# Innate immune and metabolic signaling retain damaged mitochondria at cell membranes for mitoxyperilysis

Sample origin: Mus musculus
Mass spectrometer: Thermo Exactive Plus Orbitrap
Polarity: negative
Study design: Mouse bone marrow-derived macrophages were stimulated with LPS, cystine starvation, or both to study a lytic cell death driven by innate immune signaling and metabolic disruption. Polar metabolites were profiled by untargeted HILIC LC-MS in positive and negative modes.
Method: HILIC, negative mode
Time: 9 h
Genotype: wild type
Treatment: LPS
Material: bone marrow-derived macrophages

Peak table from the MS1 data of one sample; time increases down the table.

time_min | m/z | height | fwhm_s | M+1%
9.39 | 72.993 | 8.3e4 | 36 | -
9.39 | 339.200 | 4.2e4 | 40 | -
9.43 | 208.960 | 9.5e5 | 43 | 6
9.43 | 338.986 | 8.2e5 | 14 | 13
9.43 | 213.997 | 5.5e5 | 36 | -
9.43 | 857.523 | 4.6e5 | 21 | 61
9.43 | 266.918 | 2.9e5 | 40 | -
9.43 | 244.936 | 2.0e5 | 29 | -
9.43 | 297.002 | 1.3e5 | 24 | -
9.43 | 382.950 | 1.3e5 | 14 | -
9.43 | 673.485 | 1.0e5 | 19 | -
9.43 | 157.050 | 9.1e4 | 14 | -
9.43 | 176.039 | 7.8e4 | 19 | -
9.43 | 135.945 | 7.3e4 | 38 | -
9.43 | 362.966 | 7.2e4 | 17 | -
9.47 | 859.539 | 7.2e5 | 17 | 62
9.47 | 131.071 | 3.9e5 | 14 | -
9.47 | 887.571 | 3.6e5 | 26 | 49
9.47 | 288.127 | 2.3e5 | 33 | -
9.47 | 324.877 | 1.5e5 | 12 | -
9.47 | 848.542 | 1.4e5 | 14 | -
9.47 | 360.968 | 1.3e5 | 14 | -
9.47 | 85.045 | 8.6e4 | 14 | -
9.47 | 249.078 | 8.3e4 | 14 | -
9.47 | 268.937 | 7.8e4 | 17 | -
9.47 | 785.520 | 7.4e4 | 21 | -
9.47 | 782.501 | 6.9e4 | 57 | -
9.47 | 821.557 | 6.6e4 | 21 | -
9.47 | 875.568 | 6.6e4 | 12 | -
9.47 | 269.028 | 6.5e4 | 17 | -
9.47 | 404.186 | 6.0e4 | 31 | -
9.47 | 129.212 | 5.2e4 | 14 | -
9.51 | 833.521 | 1.1e6 | 21 | 54
9.51 | 248.080 | 8.2e5 | 17 | 28
9.51 | 85.009 | 2.5e5 | 21 | -
9.51 | 85.050 | 1.6e5 | 19 | -
9.51 | 847.539 | 1.5e5 | 21 | -
9.51 | 246.933 | 1.4e5 | 40 | -
9.51 | 172.098 | 1.1e5 | 17 | -
9.51 | 326.874 | 1.1e5 | 19 | -
